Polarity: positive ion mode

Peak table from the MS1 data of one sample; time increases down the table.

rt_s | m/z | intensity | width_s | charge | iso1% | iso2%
354 | 284.295 | 1.0e4 | 3 | 1 | 19 | -
354 | 361.272 | 9.8e3 | 3 | 1 | 24 | -
354 | 568.338 | 7.5e3 | 3 | - | - | -
355 | 279.647 | 3.0e4 | 3 | 2 | 27 | -
355 | 542.320 | 1.8e4 | 3 | 1 | 26 | -
355 | 321.622 | 4.6e3 | 3 | 2 | 45 | -
355 | 415.353 | 2.4e4 | 3 | 1 | 23 | 3
355 | 291.646 | 1.1e4 | 3 | 2 | 33 | -
355 | 566.321 | 5.0e3 | 2 | 1 | 29 | -
356 | 544.339 | 4.6e4 | 3 | 1 | 24 | 5
356 | 440.274 | 5.4e3 | 3 | 1 | 24 | -
357 | 118.121 | 1.3e4 | 9 | - | - | -
358 | 260.638 | 1.6e4 | 3 | 2 | 29 | -
358 | 504.307 | 9.6e3 | 4 | 1 | 21 | -
358 | 566.276 | 5.3e3 | 3 | 1 | 31 | -
358 | 526.291 | 2.8e4 | 3 | 1 | 24 | 5
358 | 603.292 | 1.9e4 | 3 | - | - | -
358 | 442.352 | 8.9e3 | 4 | 1 | 25 | -
358 | 659.249 | 1.2e4 | 3 | 1 | 26 | 6
358 | 643.279 | 9.2e3 | 3 | 1 | 28 | -
358 | 330.128 | 6.3e3 | 3 | 2 | 34 | -
359 | 303.648 | 1.4e4 | 3 | 2 | 29 | -
360 | 302.213 | 5.6e3 | 3 | 1 | 18 | -
360 | 500.272 | 2.1e4 | 3 | 1 | 22 | -
360 | 473.197 | 2.0e4 | 3 | 1 | 19 | -
360 | 516.239 | 1.8e4 | 3 | 1 | 19 | -
360 | 258.623 | 1.7e4 | 3 | 1 | 7 | -
360 | 337.273 | 1.1e4 | 3 | 1 | 22 | -
360 | 590.321 | 9.0e3 | 3 | - | - | -
360 | 460.281 | 8.8e3 | 3 | 1 | 26 | -
360 | 479.185 | 7.0e3 | 3 | - | - | -
360 | 524.272 | 6.1e3 | 3 | - | - | -
360 | 455.185 | 5.7e3 | 3 | 1 | 22 | -
360 | 270.625 | 5.5e3 | 2 | - | - | -
360 | 497.197 | 5.3e3 | 3 | 1 | 22 | -
360 | 478.514 | 5.3e3 | 2 | - | - | -
360 | 540.239 | 4.9e3 | 2 | - | - | -
360 | 398.325 | 4.0e4 | 4 | 1 | 20 | 5
361 | 218.913 | 3.1e4 | 2 | - | - | -
361 | 298.045 | 2.3e4 | 2 | - | - | -
361 | 198.940 | 1.1e4 | 74 | - | - | -
361 | 318.878 | 1.0e4 | 1 | - | - | -
361 | 188.918 | 9.0e3 | 1 | - | - | -
361 | 316.056 | 8.6e3 | 2 | - | - | -
361 | 101.951 | 8.3e3 | 1 | - | - | -
361 | 231.907 | 6.3e3 | 17 | - | - | -
361 | 118.064 | 1.3e4 | 4 | - | - | -
361 | 518.288 | 5.1e3 | 3 | 2 | 51 | -
361 | 604.291 | 6.0e4 | 3 | 1 | 26 | 5
361 | 566.320 | 3.2e4 | 3 | 1 | 24 | -
361 | 291.646 | 3.1e4 | 3 | 2 | 31 | -
361 | 520.752 | 2.7e4 | 2 | - | - | -
361 | 321.623 | 2.4e4 | 3 | 2 | 33 | -
361 | 539.313 | 1.6e4 | 2 | 2 | 54 | -
361 | 621.282 | 1.6e4 | 3 | 1 | 21 | -
361 | 558.293 | 1.5e4 | 3 | 1 | 25 | 9
361 | 483.248 | 1.1e4 | 2 | - | - | -
361 | 627.296 | 9.6e3 | 3 | - | - | -
361 | 279.092 | 8.7e3 | 54 | - | - | -
361 | 313.634 | 8.7e3 | 3 | 2 | 43 | -
361 | 628.293 | 8.6e3 | 3 | 1 | 28 | -
361 | 588.314 | 7.5e3 | 3 | 1 | 38 | -
361 | 330.121 | 7.1e3 | 3 | - | - | -
361 | 526.342 | 5.3e3 | 2 | - | - | -
361 | 520.873 | 5.0e3 | 1 | - | - | -
362 | 459.355 | 1.7e4 | 3 | - | - | -
362 | 272.159 | 7.9e3 | 4 | 2 | 51 | -
362 | 457.400 | 1.6e4 | 4 | 1 | 25 | -
363 | 436.282 | 1.6e4 | 4 | 1 | 20 | -
363 | 314.305 | 5.0e3 | 3 | 1 | 28 | -
365 | 472.339 | 5.3e3 | 3 | 1 | 31 | -
366 | 399.769 | 4.5e3 | 13 | - | - | -
366 | 185.114 | 4.7e3 | 79 | - | - | -
367 | 466.293 | 1.2e4 | 3 | 1 | 21 | -
367 | 330.335 | 1.7e4 | 3 | 1 | 21 | -
367 | 425.282 | 5.7e3 | 2 | - | - | -
368 | 235.169 | 1.3e4 | 3 | - | - | -
368 | 273.646 | 7.4e3 | 3 | - | - | -
368 | 508.339 | 4.0e4 | 3 | 1 | 23 | 3
368 | 386.327 | 6.1e3 | 3 | 1 | 32 | -
368 | 528.309 | 4.5e3 | 3 | 1 | 28 | -
368 | 448.340 | 2.7e4 | 3 | 1 | 24 | 3
369 | 81.521 | 1.9e4 | 114 | - | - | -
369 | 454.291 | 4.3e4 | 3 | 1 | 18 | 2
369 | 313.272 | 3.0e4 | 3 | 1 | 20 | -
369 | 246.623 | 7.5e3 | 3 | 2 | 26 | -
369 | 476.277 | 7.1e3 | 2 | 1 | 25 | -
369 | 492.239 | 5.4e3 | 3 | 1 | 26 | -
369 | 570.353 | 1.3e4 | 3 | 1 | 28 | -
370 | 546.354 | 1.2e4 | 3 | 1 | 25 | -
370 | 462.298 | 3.8e4 | 3 | 1 | 21 | 4
370 | 279.233 | 3.3e4 | 4 | 1 | 18 | -
370 | 104.106 | 6.2e4 | 4 | 1 | 5 | -
370 | 496.567 | 4.4e4 | 3 | 1 | 5 | -
370 | 580.292 | 4.3e4 | 3 | 1 | 24 | 6
370 | 184.072 | 1.7e4 | 3 | - | - | -
370 | 597.282 | 1.2e4 | 3 | 1 | 30 | -
370 | 478.327 | 8.2e3 | 3 | - | - | -
370 | 534.295 | 8.2e3 | 3 | 1 | 23 | 9
370 | 515.313 | 7.9e3 | 2 | 2 | 53 | -
370 | 603.298 | 6.5e3 | 3 | - | - | -
370 | 336.220 | 6.1e3 | 3 | - | - | -
370 | 301.633 | 6.0e3 | 3 | 2 | 37 | -
370 | 496.740 | 5.8e3 | 2 | - | - | -
370 | 564.314 | 5.5e3 | 3 | 1 | 38 | 26
371 | 309.624 | 1.7e4 | 3 | 2 | 29 | -
371 | 240.099 | 8.3e3 | 3 | 1 | 10 | -
371 | 459.249 | 4.8e3 | 2 | - | - | -
371 | 268.301 | 4.6e3 | 3 | - | - | -
371 | 457.277 | 1.5e4 | 3 | 1 | 18 | -
371 | 286.310 | 9.5e3 | 3 | 1 | 20 | -
372 | 340.321 | 7.3e3 | 4 | 1 | 22 | -
374 | 184.002 | 9.3e3 | 5 | - | - | -
374 | 118.121 | 1.4e4 | 13 | - | - | -
374 | 225.911 | 4.5e3 | 106 | - | - | -
374 | 840.566 | 7.1e3 | 3 | 1 | 43 | -
375 | 504.308 | 1.4e4 | 3 | 1 | 24 | -
375 | 124.086 | 2.8e4 | 66 | - | - | -
375 | 303.231 | 2.1e4 | 3 | 1 | 20 | -
375 | 359.189 | 5.1e3 | 3 | 1 | 26 | -
375 | 796.542 | 2.6e4 | 3 | 1 | 38 | 9
375 | 801.493 | 4.4e3 | 3 | 1 | 40 | -
375 | 184.984 | 4.7e3 | 38 | - | - | -
376 | 757.469 | 1.4e4 | 3 | 1 | 36 | -
376 | 292.656 | 1.3e4 | 3 | 2 | 34 | -
376 | 332.332 | 7.4e3 | 3 | - | - | -
376 | 555.294 | 1.0e4 | 3 | 1 | 26 | -
376 | 611.251 | 8.7e3 | 3 | 1 | 25 | -
376 | 595.283 | 7.0e3 | 2 | 1 | 29 | -
376 | 600.348 | 5.7e3 | 3 | 1 | 27 | -
376 | 316.230 | 9.2e3 | 3 | - | - | -
377 | 291.251 | 3.7e4 | 3 | 1 | 16 | -
377 | 568.337 | 2.9e4 | 2 | 1 | 23 | 6
377 | 538.243 | 2.2e4 | 2 | 1 | 24 | -
377 | 336.309 | 1.1e4 | 2 | 1 | 22 | -
377 | 782.565 | 1.0e4 | 2 | 1 | 45 | -
377 | 151.096 | 8.4e3 | 2 | - | - | -
377 | 329.210 | 8.3e3 | 3 | 1 | 19 | -
377 | 560.225 | 6.6e3 | 2 | - | - | -
377 | 725.559 | 6.0e3 | 2 | 1 | 40 | -
377 | 691.461 | 4.6e3 | 3 | 1 | 39 | -
377 | 375.203 | 4.6e3 | 3 | - | - | -
377 | 561.147 | 4.5e3 | 2 | - | - | -
377 | 622.197 | 4.4e3 | 2 | 1 | 38 | -
377 | 357.260 | 5.6e4 | 3 | 1 | 16 | -
377 | 449.198 | 5.1e4 | 2 | 1 | 16 | 3
377 | 335.278 | 4.2e4 | 3 | - | - | -
377 | 473.267 | 3.0e4 | 2 | 2 | 41 | -
377 | 454.679 | 2.8e4 | 2 | - | - | -
377 | 255.628 | 1.8e4 | 3 | 2 | 22 | -
377 | 490.222 | 1.4e4 | 3 | 1 | 21 | -
377 | 945.522 | 1.4e4 | 2 | 1 | 43 | 10
377 | 282.277 | 1.2e4 | 3 | 1 | 23 | -
377 | 365.135 | 1.0e4 | 2 | - | - | -
377 | 288.600 | 8.5e3 | 2 | - | - | -
377 | 510.213 | 7.6e3 | 2 | 1 | 36 | 40
377 | 454.788 | 6.1e3 | 1 | - | - | -
377 | 265.596 | 5.9e3 | 2 | - | - | -
377 | 725.549 | 5.7e3 | 3 | 1 | 42 | -
377 | 492.745 | 5.5e3 | 2 | - | - | -
377 | 907.577 | 5.4e3 | 2 | 1 | 47 | -
377 | 713.444 | 3.1e4 | 3 | 1 | 32 | 8
377 | 433.230 | 1.2e4 | 3 | 1 | 19 | -
377 | 472.214 | 7.7e3 | 3 | - | - | -
378 | 513.262 | 2.0e4 | 2 | 2 | 40 | -
378 | 259.147 | 8.1e3 | 3 | - | - | -
378 | 505.276 | 6.7e3 | 3 | 2 | 54 | -
378 | 739.906 | 5.3e3 | 2 | 2 | 66 | -
378 | 486.300 | 1.6e4 | 3 | 2 | 64 | -
378 | 647.435 | 8.8e3 | 4 | - | - | -
378 | 472.768 | 6.9e3 | 3 | - | - | -
378 | 685.393 | 5.9e3 | 3 | 1 | 39 | -
378 | 463.762 | 5.0e3 | 3 | 2 | 34 | -
378 | 792.430 | 4.5e3 | 2 | 2 | 77 | -
378 | 669.418 | 5.9e4 | 3 | 1 | 27 | 6
378 | 987.570 | 4.3e4 | 2 | 1 | 43 | 10
378 | 752.944 | 8.1e3 | 2 | 1 | 39 | -
378 | 993.123 | 7.9e3 | 2 | 1 | 36 | -
378 | 760.930 | 4.6e3 | 2 | 2 | 72 | -
379 | 269.643 | 1.5e4 | 4 | 2 | 25 | -
379 | 177.957 | 1.2e4 | 4 | - | - | -
379 | 482.735 | 9.6e3 | 3 | 2 | 38 | -
379 | 971.598 | 6.7e3 | 3 | 1 | 64 | 32
379 | 336.219 | 5.1e3 | 3 | - | - | -
379 | 526.300 | 5.4e4 | 3 | 2 | 53 | -
379 | 496.970 | 5.3e4 | 3 | - | - | -
379 | 498.109 | 4.9e4 | 2 | - | - | -
379 | 524.297 | 3.8e4 | 3 | 1 | 39 | -
379 | 515.545 | 3.6e4 | 2 | - | - | -
379 | 280.170 | 3.1e4 | 3 | - | - | -
379 | 356.527 | 3.0e4 | 3 | 3 | 57 | -
379 | 754.988 | 2.7e4 | 2 | 2 | 87 | -
379 | 991.989 | 1.9e4 | 2 | - | - | -
379 | 289.177 | 1.8e4 | 4 | 2 | 38 | -
379 | 522.794 | 1.6e4 | 3 | 1 | 19 | -
379 | 259.658 | 1.6e4 | 3 | 2 | 41 | -
379 | 997.678 | 1.5e4 | 3 | 1 | 46 | 13
379 | 502.104 | 1.5e4 | 2 | - | - | -
379 | 595.259 | 1.4e4 | 4 | 1 | 28 | -
379 | 499.531 | 1.1e4 | 2 | - | - | -
